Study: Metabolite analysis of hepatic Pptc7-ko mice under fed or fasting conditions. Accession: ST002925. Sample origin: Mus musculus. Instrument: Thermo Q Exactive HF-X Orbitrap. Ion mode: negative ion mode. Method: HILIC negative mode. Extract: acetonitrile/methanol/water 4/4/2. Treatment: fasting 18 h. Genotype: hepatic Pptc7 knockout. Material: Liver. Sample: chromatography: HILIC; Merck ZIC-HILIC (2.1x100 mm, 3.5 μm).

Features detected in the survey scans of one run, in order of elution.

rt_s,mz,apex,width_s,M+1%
430,370.868,8.8e5,7,23
430,146.849,6.5e5,5,-
431,349.076,3.0e6,5,14
431,310.902,2.4e6,7,-
431,292.891,2.0e6,7,-
431,292.946,1.5e6,8,-
431,141.123,6.5e5,5,-
431,116.024,2.2e6,15,-
431,235.953,2.0e6,9,-
431,352.051,8.9e5,5,-
431,149.944,5.7e5,67,-
432,91.029,1.1e6,12,-
432,434.861,5.6e5,6,-
432,313.931,5.1e5,8,-
433,314.928,1.8e6,8,-
433,374.894,6.7e5,8,21
434,146.907,2.4e6,14,-
434,148.906,9.8e5,9,-
434,148.969,9.1e5,13,-
434,119.946,5.6e5,11,-
435,114.935,3.8e6,36,-
435,124.001,2.5e6,13,5
435,116.933,1.6e6,17,-
435,254.961,1.4e6,10,-
435,255.018,2.2e6,13,-
435,244.897,6.6e5,7,-
435,336.909,6.2e5,8,-
435,305.012,5.6e5,12,-
436,155.873,6.9e5,16,-
436,225.994,5.4e5,9,-
436,305.023,2.0e6,9,-
436,256.019,7.2e5,12,-
437,141.046,5.8e5,10,-
438,167.931,9.5e5,13,-
439,85.003,1.8e6,24,-
439,91.029,1.1e6,20,-
439,128.034,1.0e6,112,-
439,219.977,8.8e5,7,-
439,271.940,7.3e5,13,-
439,387.026,6.1e5,9,-
439,281.248,2.7e6,14,20
439,127.000,1.4e6,12,-
439,140.985,7.9e5,31,-
440,890.592,4.9e6,2,59
440,226.996,2.5e6,16,-
440,228.993,8.4e5,16,-
440,374.245,7.8e5,28,-
440,888.576,7.6e5,3,57
440,158.988,6.3e5,50,-
440,868.606,4.7e6,3,49
441,946.579,9.6e5,4,58
441,862.560,8.2e5,3,53
441,867.549,6.5e5,3,46
441,327.233,5.7e5,35,-
441,790.539,2.3e6,3,43
441,127.001,1.1e6,3,-
441,146.027,8.6e5,6,-
441,847.561,7.0e5,3,61
442,766.539,1.6e6,3,44
442,102.019,1.6e6,9,-
442,141.123,1.1e6,8,-
442,236.971,9.8e5,11,-
442,823.560,6.2e5,3,44
442,112.039,5.4e5,11,-
443,234.975,2.5e6,13,-
443,140.908,1.7e6,7,-
443,838.560,1.4e6,3,57
443,124.900,9.0e5,6,-
443,922.579,8.1e5,3,43
443,141.127,6.7e5,6,-
443,137.986,6.2e5,8,-
443,85.003,1.5e6,5,-
444,209.968,2.0e6,3,-
444,184.009,9.2e5,25,-
444,215.023,7.9e5,6,-
444,768.553,7.1e5,3,43
444,146.849,5.8e5,8,-
444,79.956,1.1e6,7,-
444,174.001,6.9e5,7,-
444,106.980,5.9e5,7,-
444,125.990,5.8e5,6,-
444,770.570,5.4e5,3,54
446,742.539,3.9e6,3,48
446,814.561,3.9e6,4,50
446,452.278,2.6e6,4,22
446,190.035,1.8e6,10,-
446,99.008,1.5e6,13,-
446,799.561,1.3e6,3,50
446,74.024,8.2e5,11,-
446,480.309,7.0e5,9,-
446,476.278,5.7e5,7,27
446,211.082,5.2e5,7,-
446,478.294,5.2e5,7,28
446,229.044,2.8e6,7,-
446,819.550,1.6e6,3,38
446,898.579,1.6e6,3,55
446,318.083,8.5e5,7,-
446,802.560,6.2e5,3,72
447,128.034,1.4e6,12,-
447,228.009,5.9e5,13,-
447,790.561,1.9e6,2,44
447,218.958,1.4e6,18,-
447,788.545,9.1e5,3,44
448,217.035,1.2e6,5,7
448,134.046,1.2e6,29,-
448,792.575,1.2e6,3,46
448,127.896,9.6e5,17,-
448,124.001,2.0e6,19,-
448,218.006,1.3e6,32,19
448,141.046,7.4e5,11,-
450,99.008,1.3e6,5,-
450,299.006,2.5e6,23,-
450,85.003,2.2e6,13,-
450,226.012,2.1e6,13,-
450,116.933,1.6e6,10,-
450,317.976,1.3e6,20,-
450,253.217,1.2e6,10,-
450,102.019,1.1e6,24,-
450,158.938,8.9e5,8,-
450,381.009,7.4e5,10,-
450,225.185,6.5e5,8,22
450,220.995,5.1e5,28,-
451,283.028,1.4e6,23,-
451,255.018,1.3e6,8,-
451,167.931,1.1e6,31,-
451,135.970,1.9e6,33,-
451,834.529,1.6e6,7,50
452,127.000,1.4e6,23,-
452,810.529,1.1e6,8,58
452,148.906,9.3e5,6,-
453,243.062,2.6e6,7,13
453,140.907,2.2e6,5,-
453,140.987,6.6e5,4,-
453,116.024,2.4e6,37,-
453,248.973,1.5e6,64,-
453,227.201,1.0e6,9,19
453,806.498,8.7e5,8,-
453,141.048,5.4e5,15,-
455,102.971,3.1e6,4,5
455,141.123,1.3e6,7,-
455,146.849,1.1e6,6,-
455,142.050,8.3e5,19,-
455,147.079,6.8e5,7,-
455,141.126,6.4e5,4,-
456,146.907,2.9e6,29,-
457,103.108,1.4e6,6,-
457,134.046,1.1e6,38,-
457,294.083,7.3e5,12,-
457,761.581,7.0e5,9,48
457,227.128,6.7e5,5,-
457,189.020,5.5e5,10,-
458,219.978,1.1e6,14,-
458,103.058,2.8e6,7,-
459,201.017,1.2e6,8,-
460,73.028,2.5e6,9,-
460,371.081,8.1e5,7,20
460,264.004,7.0e5,8,-
460,431.084,5.5e5,6,-
460,148.906,1.4e6,8,-
460,311.072,1.3e6,6,-
460,524.278,1.1e6,3,34
460,207.087,1.1e6,5,-
460,141.123,1.0e6,3,-
460,333.104,7.2e5,5,-
460,245.043,6.9e5,6,-
460,160.998,6.2e5,9,-
461,261.029,3.3e6,9,10
461,305.055,1.6e6,7,-
461,289.078,1.2e6,6,17
461,500.278,8.5e5,4,41
461,387.058,8.4e5,7,-
461,415.107,7.1e5,6,24
461,355.098,7.0e5,5,-
461,277.005,6.6e5,11,-
461,349.081,6.6e5,6,-
461,283.083,6.4e5,2,-
461,147.079,6.3e5,5,-
461,327.055,5.8e5,11,-
461,267.046,1.9e6,9,-
461,277.056,1.5e6,12,17
461,245.051,1.3e6,9,21
461,199.027,1.2e6,9,-
461,343.032,9.7e5,10,-
461,295.067,8.3e5,13,-
462,103.020,3.0e6,8,-
462,155.873,1.6e6,29,-
462,147.962,5.9e5,31,-
462,114.935,2.9e6,19,-
462,619.289,6.3e5,4,-
463,303.233,1.5e6,4,20
464,181.050,3.3e6,4,8
464,143.990,2.8e6,10,-
464,215.053,1.8e6,4,-
464,111.008,1.4e6,31,-
465,242.078,1.3e6,6,12
465,285.094,9.5e5,6,-
465,476.278,8.1e5,4,-
465,82.953,2.4e6,11,-
465,484.364,1.9e6,3,27
465,85.003,1.4e6,12,-
465,141.123,1.1e6,4,-
465,157.871,9.6e5,29,-
466,89.008,3.9e6,3,-
466,482.348,7.3e5,3,35
466,164.057,7.0e5,7,-
467,89.077,4.6e6,4,-
467,148.906,1.0e6,6,-
467,263.040,4.7e6,8,11
467,247.013,3.5e6,7,9
467,243.968,2.8e6,5,-
467,524.278,2.7e6,3,27
467,280.067,2.1e6,8,-
467,262.989,1.5e6,9,-
467,82.029,6.7e5,24,-
467,212.834,5.6e5,19,-
467,373.060,5.4e5,7,-
468,187.041,4.4e6,4,7
468,179.055,2.2e6,4,7
468,500.278,2.0e6,3,29
468,277.024,1.8e6,5,-
468,261.046,1.7e6,7,18
468,458.348,1.7e6,3,28
468,185.011,1.5e6,7,-
468,291.057,1.2e6,6,-
468,307.034,1.1e6,5,13
468,313.051,9.3e5,4,-
468,222.011,8.8e5,4,-
468,205.962,8.5e5,8,-
468,871.689,7.8e5,3,57
468,298.989,7.5e5,3,-
468,283.041,7.3e5,5,-
468,217.011,6.9e5,3,-
468,329.016,6.4e5,9,-
468,456.333,5.2e5,3,47
468,87.008,2.7e6,6,-
468,186.045,1.0e6,5,-
468,187.001,8.8e5,6,-
468,89.230,8.4e5,4,-
468,88.817,8.2e5,4,-
468,177.956,6.8e5,5,-
469,251.201,8.3e5,3,-
469,88.773,6.0e5,6,-
470,146.982,7.1e5,6,-
470,89.273,5.6e5,6,-
470,584.356,5.3e5,5,40
470,225.186,2.3e6,3,13
470,231.036,1.8e6,10,-
470,148.990,1.3e6,8,-
470,626.346,7.0e5,5,-
471,227.201,4.2e6,3,13
471,478.294,2.0e6,3,25
472,476.278,1.6e6,4,23
472,223.170,8.1e5,3,-
472,582.377,4.1e6,5,32
472,580.362,1.9e6,5,34
472,148.906,9.2e5,5,-
472,508.341,8.8e5,5,25
472,272.081,7.5e5,5,-
473,761.582,2.4e6,3,41
473,114.030,2.1e6,5,-
473,220.032,1.8e6,4,-
473,89.079,1.2e6,3,-
473,239.039,1.2e6,5,-
473,140.986,7.0e5,5,-
474,619.289,3.0e6,4,31
474,97.003,1.4e6,5,-
474,283.078,8.4e5,14,-
474,578.346,3.8e6,5,29
475,199.170,1.6e6,3,10
475,89.039,5.9e5,10,-
475,140.908,2.3e6,5,-
475,197.962,1.2e6,51,-
475,141.123,1.1e6,7,-
475,146.850,1.1e6,5,-
475,141.126,9.6e5,5,-
475,636.349,6.5e5,3,45
475,158.938,6.0e5,10,-
475,197.154,5.6e5,3,-
475,147.079,5.1e5,6,-
476,552.331,6.8e5,4,24
476,170.996,4.2e6,4,4
476,140.986,7.3e5,4,-
476,184.009,5.8e5,12,-
477,82.953,3.6e6,11,-
477,299.006,1.8e6,9,14
477,313.931,1.5e6,3,-
477,232.924,1.2e6,8,-
477,130.991,9.9e5,6,-
477,223.798,8.6e5,3,-
477,141.048,5.5e5,5,-
477,288.909,5.5e5,2,-
478,235.953,4.2e6,3,-
478,169.833,4.0e6,4,-
478,125.899,3.7e6,35,14
478,171.831,2.0e6,4,-
478,602.346,1.9e6,3,40
478,216.880,1.8e6,2,-
478,144.865,1.7e6,2,-
478,68.013,1.3e6,337,-
478,283.028,1.2e6,8,18
478,626.346,1.1e6,3,35
478,146.862,1.0e6,2,-
478,187.860,9.8e5,3,-
478,218.876,9.3e5,2,-
478,194.853,8.3e5,3,-
478,225.926,8.1e5,2,-
478,170.832,7.6e5,3,-
478,98.948,7.5e5,34,-
478,227.128,5.8e5,4,-
478,168.835,5.8e5,2,-
478,244.897,5.4e5,3,-
478,173.828,5.1e5,2,-
478,259.816,3.3e6,2,-
478,243.899,3.0e6,2,-
478,189.861,2.4e6,3,-
478,191.857,2.2e6,2,-
478,94.924,1.9e6,2,-
478,143.020,1.2e6,51,-
478,245.894,1.1e6,2,-
478,193.853,8.0e5,3,-
478,96.969,6.1e5,3,-
478,172.842,6.1e5,3,-
479,229.996,1.5e6,4,20
479,206.974,1.3e6,3,-
479,201.801,1.1e6,4,-
479,210.149,7.7e5,3,-
479,213.950,6.0e5,3,-
479,119.946,3.7e6,14,-
479,175.024,1.2e6,9,-
479,258.055,1.2e6,3,-
479,132.899,1.0e6,3,-
479,174.076,9.9e5,3,-
479,158.846,9.0e5,9,-
479,137.891,8.0e5,3,-
479,179.955,6.8e5,3,-
479,261.054,6.8e5,3,-
479,274.093,6.2e5,3,-
479,226.774,5.8e5,4,-
479,211.985,5.7e5,5,-
479,193.815,5.6e5,3,-
479,240.099,5.2e5,3,-
479,224.067,5.1e5,3,-
480,159.905,4.5e6,3,-
480,164.835,3.7e6,8,-
480,164.838,2.5e6,4,-
480,118.968,2.1e6,4,-
480,192.958,1.9e6,9,-
480,121.943,1.3e6,13,-
480,166.835,1.2e6,4,-
480,215.032,7.8e5,5,-
480,556.319,6.7e5,3,-
480,269.054,6.5e5,3,-
480,190.071,6.5e5,3,-
480,213.113,6.0e5,3,-
480,268.801,5.8e5,4,-
480,619.289,2.3e6,5,33
480,176.980,1.0e6,9,-
480,150.886,6.1e5,7,-
481,152.883,6.1e5,7,-
481,554.302,2.6e6,3,30
481,108.901,1.4e6,3,-
481,504.310,1.0e6,4,-
482,146.866,1.2e6,6,-
482,144.869,1.2e6,6,-
482,156.911,4.9e6,7,-
482,530.302,4.5e6,4,25
482,96.921,2.1e6,7,-
482,94.989,1.7e6,5,-
482,144.066,1.1e6,4,-
482,79.956,7.4e5,3,-
482,170.910,6.9e5,7,-
482,172.097,6.5e5,5,-
483,130.888,3.6e6,7,11
483,128.891,3.1e6,7,-
483,158.909,2.5e6,8,-
483,112.921,1.2e6,5,-
483,168.913,1.1e6,7,-
483,110.898,1.0e6,6,-
483,116.034,9.8e5,6,-
483,171.077,8.4e5,4,-
483,96.987,7.1e5,5,-
483,152.936,7.1e5,8,-
483,160.907,5.4e5,5,-
483,142.050,4.3e6,4,6
483,117.018,2.4e6,4,-
483,145.061,1.4e6,4,-
483,602.302,1.0e6,3,24
483,131.034,6.5e5,4,-
483,151.025,6.1e5,5,-
483,154.933,5.8e5,7,-
484,286.912,3.2e6,5,-
484,232.924,2.3e6,5,-
484,118.968,2.2e6,4,-
484,288.909,1.4e6,6,-
484,211.930,9.5e5,9,12
484,212.928,9.0e5,5,-
484,297.243,5.3e5,10,-
484,287.911,5.1e5,6,-
485,578.302,1.2e6,3,40
485,233.030,5.6e5,63,-
